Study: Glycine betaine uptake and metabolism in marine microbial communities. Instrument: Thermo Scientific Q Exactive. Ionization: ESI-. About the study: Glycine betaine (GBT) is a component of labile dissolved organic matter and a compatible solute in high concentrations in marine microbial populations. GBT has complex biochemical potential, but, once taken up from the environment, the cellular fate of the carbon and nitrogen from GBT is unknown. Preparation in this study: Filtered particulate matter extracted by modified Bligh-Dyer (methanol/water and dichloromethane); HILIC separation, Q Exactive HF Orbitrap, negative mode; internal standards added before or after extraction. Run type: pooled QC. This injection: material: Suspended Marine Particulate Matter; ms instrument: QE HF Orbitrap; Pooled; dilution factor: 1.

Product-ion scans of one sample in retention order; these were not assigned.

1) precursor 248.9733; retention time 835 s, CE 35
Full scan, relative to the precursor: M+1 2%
mz,intensity
248.973,100

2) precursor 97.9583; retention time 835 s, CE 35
mz,intensity
80.956,6
97.958,100

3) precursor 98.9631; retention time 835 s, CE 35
mz,intensity
81.952,30
98.963,100

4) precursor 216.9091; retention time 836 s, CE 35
mz,intensity
96.959,100
136.939,49

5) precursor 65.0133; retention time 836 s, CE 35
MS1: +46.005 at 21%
mz,intensity
53.039,1
53.278,1
60.258,1
61.306,1
65.013,100

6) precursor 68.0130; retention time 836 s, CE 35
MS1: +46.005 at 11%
mz,intensity
50.002,92
57.291,4
68.013,100

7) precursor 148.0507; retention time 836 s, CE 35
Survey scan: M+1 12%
mz,intensity
65.013,41
74.873,39
87.953,28
148.051,100

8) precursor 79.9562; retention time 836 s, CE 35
mz,intensity
58.985,1
79.956,100

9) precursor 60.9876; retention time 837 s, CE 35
mz,intensity
60.967,1
60.992,100
61.018,1

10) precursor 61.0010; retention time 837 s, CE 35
mz,intensity
60.967,1
60.992,100
61.018,1

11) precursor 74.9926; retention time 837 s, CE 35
mz,intensity
59.966,4
61.520,2
72.992,2
74.993,100

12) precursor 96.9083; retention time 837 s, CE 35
mz,intensity
79.956,100
96.909,11
